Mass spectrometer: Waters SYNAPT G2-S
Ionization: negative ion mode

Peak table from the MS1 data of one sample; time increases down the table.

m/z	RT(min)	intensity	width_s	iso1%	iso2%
787.223	2.60	6.1e2	5	68	-
1167.358	2.60	6.1e2	5	-	-
477.077	2.60	5.9e2	9	-	-
923.196	2.60	5.9e2	6	-	-
735.206	2.60	5.2e2	6	-	-
284.020	2.60	5.1e2	10	-	-
616.133	2.60	4.9e2	8	-	-
314.985	2.60	4.6e2	5	-	-
872.108	2.60	4.4e2	6	58	-
479.058	2.60	4.2e2	6	-	-
680.124	2.60	4.2e2	7	-	-
409.091	2.60	4.0e2	10	-	-
299.062	2.60	3.8e2	8	-	-
91.056	2.60	3.7e2	10	-	-
222.030	2.61	3.6e3	22	11	28
103.056	2.61	3.2e3	13	7	-
276.085	2.61	2.9e3	29	22	-
532.176	2.61	2.6e3	6	47	-
861.224	2.61	2.1e3	6	35	-
481.089	2.61	1.8e3	11	28	-
405.163	2.61	1.8e3	8	20	-
980.296	2.61	1.7e3	4	49	-
429.075	2.61	1.7e3	9	32	-
600.162	2.61	1.7e3	6	-	-
668.149	2.61	1.3e3	8	-	-
549.076	2.61	1.2e3	13	35	-
810.140	2.61	1.2e3	10	40	-
736.136	2.61	9.9e2	9	33	-
377.114	2.61	9.7e2	11	20	-
548.149	2.61	9.6e2	8	51	34
1048.287	2.61	9.3e2	5	40	-
596.151	2.61	7.2e2	5	34	36
752.109	2.61	6.0e2	6	46	-
997.199	2.61	5.2e2	7	-	-
493.065	2.61	5.1e2	7	-	-
664.139	2.61	5.0e2	9	-	-
357.088	2.61	4.6e2	6	-	-
240.870	2.61	4.5e2	20	-	-
463.145	2.61	4.2e2	7	-	-
316.117	2.61	3.8e2	13	-	-
1116.270	2.61	3.8e2	5	50	-
617.064	2.63	1.1e3	12	27	-
878.128	2.63	7.1e2	12	32	-
306.002	2.63	5.9e2	12	-	-
684.125	2.63	5.0e2	4	-	-
390.081	2.65	1.6e3	5	-	-
373.993	2.65	5.6e2	20	-	-
358.004	2.65	4.7e2	4	-	-
412.062	2.67	6.3e2	8	-	-
331.091	2.68	1.2e3	5	-	-
309.110	2.68	1.1e3	4	-	-
232.924	2.68	4.1e2	12	-	-
128.035	2.68	3.8e2	4	-	-
258.042	2.70	7.6e2	12	-	-
245.096	2.70	5.1e2	5	-	-
254.927	2.70	4.1e2	5	-	-
190.928	2.70	3.7e2	24	-	-
508.065	2.73	1.5e3	6	17	-
594.095	2.73	9.2e2	5	-	-
530.045	2.73	6.5e2	6	-	-
330.879	2.75	6.9e2	60	-	-
267.072	2.75	4.8e2	9	-	-
340.867	2.75	3.7e2	15	-	-
202.017	2.78	5.6e2	7	-	-
239.996	2.78	4.3e2	5	-	-
571.129	2.83	3.5e3	4	21	-
582.879	2.83	5.0e2	12	-	-
661.094	2.85	4.0e2	3	-	-
272.883	2.87	5.5e2	19	-	-
281.248	2.87	4.7e2	8	-	-
157.012	2.87	4.0e2	9	-	-
534.841	2.88	5.1e2	37	-	-
592.871	2.88	3.7e2	34	-	-
339.867	2.90	1.3e3	123	-	-
518.869	2.90	8.7e2	39	-	-
254.917	2.90	5.7e2	28	-	-
271.075	2.92	6.5e2	8	-	-
298.943	2.92	5.6e2	46	-	-
292.925	2.92	5.3e2	38	-	-
186.929	2.92	5.3e2	23	-	-
586.855	2.92	4.8e2	24	-	-
528.859	2.92	3.8e2	8	-	-
654.840	2.92	3.7e2	15	-	-
374.087	2.93	3.4e3	5	-	-
102.957	2.93	6.1e2	8	-	-
442.073	2.93	5.1e2	5	-	-
209.990	2.96	8.8e2	7	-	-
398.867	2.96	7.7e2	40	-	-
321.856	2.96	5.5e2	30	27	-
166.911	2.98	7.9e2	53	-	-
184.877	2.98	4.6e2	25	-	-
595.140	3.01	3.8e3	4	-	-
650.865	3.03	3.8e2	35	-	-
308.072	3.07	3.0e3	5	-	-
88.041	3.07	2.2e3	5	-	-
240.085	3.07	1.8e3	5	-	-
422.064	3.07	1.2e3	4	-	-
146.083	3.07	1.1e3	7	-	-
444.046	3.07	1.0e3	5	-	-
354.078	3.07	9.9e2	5	-	-
376.059	3.07	9.3e2	5	-	-
302.056	3.07	9.0e2	7	-	-
459.194	3.07	9.0e2	4	-	-
272.021	3.07	8.9e2	7	-	-
370.042	3.07	7.7e2	4	-	-
276.062	3.07	7.2e2	5	-	-
490.051	3.07	5.4e2	4	-	-
272.882	3.07	5.2e2	23	-	-
438.030	3.07	5.0e2	4	-	-
558.038	3.07	4.6e2	5	-	-
506.016	3.07	4.3e2	5	-	-
322.912	3.07	4.1e2	21	-	-
492.194	3.08	8.3e2	5	22	-
472.068	3.10	1.0e3	5	-	-
450.086	3.10	8.6e2	6	-	-
430.838	3.10	4.2e2	44	-	-
432.173	3.12	3.3e3	7	18	9
468.149	3.12	4.5e2	6	-	-
194.905	3.16	1.2e3	58	-	-
450.881	3.16	8.8e2	45	-	-
489.231	3.18	1.6e3	7	36	-
396.126	3.18	1.5e3	6	-	-
240.911	3.18	6.7e2	54	-	-
254.927	3.18	6.0e2	29	-	-
306.918	3.18	5.3e2	9	-	-
172.991	3.20	4.3e2	11	-	-
384.934	3.21	1.9e3	59	13	-
224.939	3.21	8.8e2	45	-	-
243.045	3.21	6.3e2	9	-	-
321.857	3.21	6.0e2	17	-	-
360.913	3.21	5.6e2	41	-	-
242.046	3.21	4.5e2	9	-	-
226.877	3.21	4.4e2	17	-	-
117.056	3.23	9.1e2	5	-	-
185.043	3.23	6.0e2	4	-	-
588.896	3.25	9.5e2	45	-	-
188.036	3.25	6.9e2	25	-	-
330.914	3.25	4.9e2	23	-	-
228.893	3.25	3.8e2	13	-	-
195.913	3.25	3.7e2	24	-	-
586.857	3.27	6.8e2	16	-	-
245.096	3.27	6.3e2	6	-	-
524.888	3.27	4.3e2	4	-	-
272.021	3.28	9.4e2	5	-	-
290.187	3.28	9.1e2	9	27	-
272.058	3.28	6.1e2	9	-	-
244.888	3.28	4.8e2	26	-	-
134.047	3.30	6.7e2	6	-	-
452.922	3.33	1.5e3	59	-	-
520.909	3.33	1.2e3	60	-	-
197.043	3.33	6.6e2	7	-	-
171.012	3.33	5.0e2	5	-	-
129.056	3.35	5.5e2	6	-	-
654.847	3.35	3.8e2	6	-	-
382.894	3.36	5.7e2	29	-	-
167.033	3.38	4.7e2	8	-	-
128.018	3.40	8.2e2	7	-	-
126.002	3.42	7.0e2	13	-	-
586.850	3.42	4.7e2	17	-	-
154.947	3.43	5.6e2	17	-	-
254.927	3.45	3.8e2	16	-	-
497.013	3.47	6.2e2	5	-	-
181.050	3.48	6.8e2	4	-	-
175.960	3.51	3.8e2	12	-	-
274.019	3.53	5.6e2	11	-	-
169.992	3.55	6.8e2	21	-	-
228.892	3.56	3.9e2	5	-	-
330.167	3.58	3.7e2	9	-	-
540.037	3.60	7.2e2	3	-	-
190.055	3.62	1.3e3	5	-	-
611.005	3.63	1.3e3	19	-	-
416.123	3.63	4.9e2	4	-	-
740.965	3.63	4.3e2	8	-	-
349.011	3.63	4.3e2	8	-	-
160.893	3.63	3.9e2	9	-	-
116.051	3.65	3.6e3	7	11	-
407.044	3.65	3.4e3	9	18	-
497.140	3.65	3.2e3	5	23	-
475.032	3.65	3.2e3	14	18	-
290.187	3.65	3.1e3	6	23	-
565.127	3.65	3.0e3	5	28	-
287.035	3.65	2.9e3	10	18	-
451.135	3.65	2.6e3	5	-	-
361.038	3.65	2.5e3	15	25	-
142.066	3.65	2.4e3	5	-	-
339.057	3.65	2.3e3	19	20	-
261.041	3.65	2.3e3	8	13	48
159.093	3.65	2.3e3	7	-	-
333.040	3.65	2.2e3	9	18	-
633.114	3.65	2.1e3	5	28	12
543.018	3.65	1.8e3	11	24	-
701.101	3.65	1.5e3	6	-	-
401.027	3.65	1.3e3	12	-	-
519.123	3.65	1.1e3	5	-	-
537.000	3.65	9.4e2	19	-	-
355.022	3.65	8.5e2	7	-	-
695.084	3.65	7.0e2	5	-	-
130.067	3.65	6.5e2	6	-	-
604.989	3.65	6.4e2	16	46	-
627.096	3.65	6.0e2	6	-	-
74.025	3.65	5.8e2	6	-	-
746.979	3.65	5.6e2	15	-	-
396.062	3.65	5.1e2	8	-	-
340.058	3.65	5.0e2	11	-	-
157.077	3.65	3.6e2	5	-	-
469.014	3.67	1.3e3	6	-	-
507.182	3.67	1.2e3	5	-	-
315.096	3.67	1.2e3	6	21	-
769.087	3.67	1.2e3	5	-	-
446.137	3.67	7.9e2	5	-	-
221.093	3.67	6.5e2	5	-	-
423.011	3.67	6.0e2	19	-	-
490.997	3.67	5.9e2	15	-	-
186.056	3.67	5.0e2	8	-	-
303.006	3.67	5.0e2	7	-	-
398.994	3.67	4.9e2	6	-	-
552.974	3.67	3.8e2	5	-	-
332.077	3.67	3.8e2	6	-	-
176.035	3.71	6.5e2	6	-	-
174.019	3.71	4.2e2	7	-	-
410.156	3.73	1.6e3	4	-	-
212.003	3.73	4.9e2	10	-	-
299.948	3.75	7.3e2	7	-	-
237.979	3.76	2.3e3	5	-	-
169.992	3.76	2.1e3	5	-	-
126.002	3.76	1.6e3	5	-	-
373.952	3.76	9.0e2	5	-	-
441.941	3.76	8.7e2	6	-	-
150.916	3.76	7.9e2	29	-	-
193.989	3.76	5.9e2	5	-	-
428.098	3.76	5.5e2	4	-	-
322.901	3.80	3.7e2	11	-	-
366.928	3.82	5.7e2	8	-	-
160.040	3.83	2.4e3	6	10	-
621.046	3.83	6.7e2	13	-	-
417.086	3.85	3.2e3	8	14	-
190.051	3.85	2.7e3	7	-	-
485.073	3.85	2.1e3	6	-	-
243.880	3.85	1.5e3	198	-	-
411.069	3.85	9.8e2	10	-	-
130.088	3.85	7.9e2	10	-	-
689.033	3.85	6.0e2	6	-	-
683.016	3.85	4.0e2	7	-	-
553.060	3.88	1.7e3	9	-	-
343.082	3.88	1.5e3	8	-	-
576.144	3.88	1.2e3	4	-	-
585.211	3.88	1.1e3	4	-	-
425.068	3.88	7.6e2	9	-	-
479.055	3.88	7.6e2	7	-	-
339.070	3.88	7.6e2	7	-	-
563.229	3.88	7.6e2	5	-	-
223.109	3.88	6.5e2	8	-	-
263.102	3.88	5.8e2	8	-	-
615.031	3.88	5.6e2	4	-	-
736.324	3.88	4.9e2	6	-	-
541.248	3.88	4.4e2	5	-	-
447.050	3.88	4.3e2	5	-	-
297.085	3.88	4.0e2	15	-	-
215.140	3.88	4.0e2	14	-	-
392.173	3.90	1.0e3	5	-	-
350.137	3.90	7.4e2	5	-	-
144.046	3.90	5.1e2	8	-	-
288.052	3.91	2.1e3	4	-	-
407.201	3.91	1.4e3	6	19	-
279.081	3.91	1.4e3	4	-	-
320.075	3.91	1.2e3	3	-	-
437.212	3.91	9.5e2	7	-	-
573.185	3.91	8.6e2	4	-	-
475.189	3.91	6.6e2	3	-	-
385.221	3.91	6.2e2	6	-	-
356.039	3.91	6.1e2	4	-	-
342.057	3.91	5.4e2	6	-	-
641.174	3.91	4.0e2	7	-	-
505.199	3.93	1.2e3	4	27	-
483.217	3.93	8.9e2	5	-	-
254.917	3.96	4.7e2	20	-	-
519.057	3.98	4.1e2	16	-	-
113.989	3.98	3.7e2	12	-	-
272.015	4.00	2.1e3	6	-	-
271.874	4.00	3.8e2	13	-	-
138.056	4.02	2.2e3	7	-	-
204.028	4.02	1.6e3	6	-	-
407.987	4.02	8.2e2	3	-	-
340.002	4.02	8.0e2	7	-	-
265.997	4.02	4.6e2	4	-	-
475.978	4.02	4.1e2	4	-	-
190.051	4.06	1.8e3	5	10	-
212.032	4.06	1.4e3	5	-	-
415.993	4.06	1.2e3	4	-	-
144.045	4.06	1.1e3	6	-	-
280.020	4.06	1.1e3	5	-	-
326.025	4.06	9.9e2	5	-	-
394.012	4.06	9.5e2	5	-	-
461.998	4.06	7.0e2	5	-	-
308.098	4.06	4.7e2	12	-	-
274.004	4.06	4.4e2	5	-	-
357.052	4.10	1.7e3	5	-	-
289.066	4.10	1.2e3	5	-	-
211.088	4.10	1.2e3	5	-	-
245.075	4.10	5.6e2	5	-	-
587.047	4.10	4.4e2	4	-	-
296.015	4.10	3.6e2	13	-	-
293.114	4.11	3.7e3	4	18	-
383.083	4.11	2.3e3	5	11	-
425.068	4.11	1.9e3	4	-	-
128.035	4.11	1.5e3	5	-	-
275.104	4.11	1.4e3	5	-	-
451.070	4.11	1.2e3	4	22	-
447.050	4.11	1.2e3	4	-	-
358.056	4.11	6.7e2	7	-	-
515.039	4.11	6.1e2	5	-	-
676.775	4.11	5.8e2	3	-	-
425.039	4.11	5.5e2	4	-	-
656.883	4.11	4.9e2	32	-	-
534.844	4.11	3.7e2	11	-	-
273.131	4.15	5.6e2	5	-	-
232.924	4.16	5.3e2	9	-	-
723.321	4.16	3.6e2	8	-	-
732.283	4.18	1.7e3	3	-	-
341.077	4.18	1.6e3	4	-	-
368.169	4.18	7.8e2	4	-	-
754.271	4.18	6.4e2	6	-	-
524.884	4.18	5.2e2	15	-	-
227.140	4.18	5.0e2	14	-	-
592.872	4.18	3.8e2	38	-	-
305.070	4.20	3.5e3	5	17	-
327.052	4.20	1.6e3	6	15	-
144.103	4.20	8.1e2	9	-	-
460.040	4.20	7.9e2	3	-	-
324.066	4.20	7.8e2	6	-	-
392.055	4.20	7.1e2	6	-	-
399.173	4.20	5.3e2	3	-	-
178.050	4.20	4.9e2	12	-	-
528.030	4.20	4.6e2	4	-	-
246.051	4.20	4.2e2	7	-	-
596.015	4.20	4.1e2	4	-	-
293.077	4.22	2.6e3	6	12	-
206.046	4.22	8.6e2	6	-	-
342.087	4.24	3.2e3	6	19	-
268.026	4.24	1.2e3	5	-	-
156.049	4.24	5.8e2	5	-	-
200.039	4.24	5.5e2	15	-	-
295.128	4.24	3.7e2	8	-	-
107.037	4.26	5.2e2	5	-	-
102.957	4.28	6.1e2	10	-	-
292.926	4.30	6.7e2	15	-	-
147.057	4.30	4.0e2	12	-	-
336.108	4.31	4.2e2	7	-	-
237.079	4.31	3.9e2	12	-	-
254.926	4.31	3.9e2	13	-	-
298.943	4.33	8.0e2	46	-	-
233.000	4.35	1.3e3	14	-	-
272.020	4.36	1.4e3	5	-	-
368.974	4.36	1.0e3	12	14	-
255.233	4.36	9.7e2	110	-	-
213.015	4.36	5.3e2	13	-	-
444.868	4.36	4.9e2	6	-	-
428.124	4.38	2.7e3	7	21	-
213.964	4.38	2.3e3	7	10	19
256.063	4.38	5.3e2	5	-	-
475.982	4.38	4.0e2	4	-	-
426.927	4.38	3.6e2	7	-	-
293.077	4.40	2.1e3	6	-	-
307.084	4.40	4.7e2	8	-	-
294.970	4.40	4.5e2	10	-	-
168.990	4.43	1.3e3	25	-	-
300.987	4.43	1.1e3	14	-	-
181.048	4.43	1.0e3	10	-	-
436.961	4.43	9.8e2	10	-	-
159.067	4.43	6.3e2	6	-	-
586.856	4.44	7.6e2	127	-	-
403.197	4.44	5.8e2	5	-	-
321.858	4.44	5.2e2	42	-	-
289.885	4.46	9.4e2	49	-	-
398.867	4.48	7.5e2	55	-	-
534.840	4.48	4.7e2	13	-	-
439.121	4.48	4.7e2	5	-	-
656.883	4.50	5.4e2	21	-	-
273.128	4.51	1.1e3	5	-	-
424.163	4.51	7.2e2	17	-	-
341.116	4.51	5.6e2	4	-	-
271.111	4.53	4.4e2	5	-	-
733.287	4.55	1.3e3	4	-	-
424.167	4.55	6.4e2	7	-	-
272.882	4.55	5.5e2	45	-	-
401.156	4.56	4.2e2	8	-	-
180.973	4.58	2.7e3	163	-	-
256.062	4.58	2.6e3	6	11	-
188.076	4.58	9.7e2	6	-	-
460.025	4.58	5.4e2	5	-	-
286.038	4.58	4.3e2	6	-	-
286.036	4.61	8.1e2	9	-	-
131.062	4.61	7.1e2	11	-	-
444.872	4.61	4.0e2	11	-	-
259.021	4.61	3.6e2	9	-	-
466.888	4.61	3.6e2	25	-	-
430.839	4.63	4.8e2	23	-	-
327.007	4.63	4.2e2	6	-	-
439.085	4.64	6.7e2	4	-	-
239.903	4.64	6.5e2	91	-	-
